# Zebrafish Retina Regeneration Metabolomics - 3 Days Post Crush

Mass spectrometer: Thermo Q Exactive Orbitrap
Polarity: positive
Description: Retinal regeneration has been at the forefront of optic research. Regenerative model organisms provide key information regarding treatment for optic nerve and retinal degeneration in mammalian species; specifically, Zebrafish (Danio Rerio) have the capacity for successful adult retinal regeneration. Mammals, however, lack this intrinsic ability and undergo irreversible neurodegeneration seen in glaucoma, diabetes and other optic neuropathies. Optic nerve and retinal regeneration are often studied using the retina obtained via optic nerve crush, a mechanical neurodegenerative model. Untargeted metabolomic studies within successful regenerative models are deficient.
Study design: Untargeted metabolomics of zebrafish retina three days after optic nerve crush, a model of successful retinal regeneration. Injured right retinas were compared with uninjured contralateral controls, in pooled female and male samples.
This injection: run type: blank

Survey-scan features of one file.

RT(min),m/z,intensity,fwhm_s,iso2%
4.46,224.149,2.3e4,5,-
4.48,135.104,2.8e4,6,-
4.48,149.013,2.6e4,10,-
4.48,99.044,2.4e4,9,-
4.50,253.970,2.5e4,8,-
4.51,299.860,4.6e4,42,-
4.51,243.941,4.1e4,49,-
4.51,217.112,3.6e4,20,-
4.51,218.978,3.1e4,23,-
4.51,193.107,2.9e4,30,-
4.51,146.983,2.8e4,17,-
4.51,210.170,2.4e4,12,-
4.53,134.928,4.9e4,31,-
4.53,229.876,4.7e4,44,-
4.53,127.087,3.0e4,10,-
4.53,163.096,2.4e4,5,-
4.55,123.092,4.7e4,36,-
4.55,158.641,4.5e4,5,-
4.55,122.071,3.2e4,71,-
4.55,142.086,2.6e4,14,-
4.55,313.876,2.2e4,6,-
4.57,196.126,3.1e4,20,-
4.57,249.184,2.9e4,35,-
4.57,324.882,2.5e4,6,-
4.58,191.127,2.9e4,15,-
4.58,147.993,2.8e4,8,-
4.58,389.895,2.8e4,14,-
4.58,221.138,2.6e4,16,-
4.60,311.879,7.2e4,43,-
4.60,334.911,3.6e4,25,-
4.60,215.125,3.1e4,14,-
4.62,389.846,3.6e4,51,-
4.62,213.148,3.3e4,88,-
4.62,71.086,2.7e4,68,-
4.62,262.164,2.2e4,5,-
4.63,336.861,5.4e4,60,-
4.63,179.091,2.6e4,9,-
4.65,142.050,5.4e4,77,-
4.65,168.149,3.7e4,43,-
4.65,110.060,2.7e4,20,-
4.67,124.039,4.5e4,104,-
4.67,172.979,4.2e4,21,-
4.67,168.074,2.8e4,21,-
4.67,221.074,2.5e4,7,-
4.67,306.300,2.5e4,6,-
4.69,218.919,8.0e4,38,-
4.69,142.097,6.6e4,17,-
4.69,302.939,3.7e4,24,-
4.69,414.838,3.5e4,9,-
4.69,206.894,3.2e4,4,-
4.69,97.065,2.9e4,10,-
4.69,116.082,2.9e4,25,-
4.69,237.184,2.8e4,13,-
4.69,182.086,2.8e4,7,-
4.70,166.086,3.9e4,79,-
4.72,142.086,2.7e4,12,-
4.74,334.911,5.9e4,7,-
4.74,135.956,2.5e4,7,-
4.76,321.859,5.8e4,47,-
4.76,375.879,5.3e4,54,-
4.76,186.981,4.3e4,83,-
4.76,457.833,3.3e4,47,-
4.76,452.831,3.3e4,7,-
4.76,371.100,3.0e4,49,-
4.76,253.970,2.9e4,10,-
4.76,175.985,2.8e4,6,-
4.76,226.012,2.5e4,12,-
4.76,624.235,2.4e4,13,-
4.77,154.946,2.6e4,18,-
4.77,113.071,2.5e4,17,-
4.77,248.230,2.2e4,7,-
4.79,172.978,4.0e4,17,-
4.79,136.075,2.6e4,53,-
4.83,114.078,4.8e4,16,-
4.83,231.083,3.8e4,73,-
4.83,142.097,3.8e4,6,-
4.83,184.108,2.8e4,17,-
4.83,199.095,2.6e4,41,-
4.83,254.183,2.4e4,12,-
4.86,187.096,3.5e4,75,-
4.86,156.088,3.2e4,42,-
4.86,230.938,2.5e4,7,-
4.86,179.091,2.5e4,6,-
4.88,283.263,2.5e4,26,-
4.88,152.070,2.4e4,19,-
4.90,201.123,3.5e4,60,-
4.90,186.123,3.3e4,51,-
4.90,135.104,2.6e4,15,-
4.90,81.018,2.4e4,21,-
4.91,242.938,5.1e4,14,-
4.91,144.102,3.6e4,112,-
4.91,207.174,3.1e4,31,-
4.91,107.090,2.8e4,34,-
4.91,149.953,2.6e4,13,-
4.91,219.113,2.5e4,53,-
4.91,403.304,2.5e4,10,-
4.91,158.103,2.4e4,8,-
4.93,180.159,3.0e4,60,-
4.93,180.123,2.5e4,7,-
4.93,201.148,2.4e4,5,-
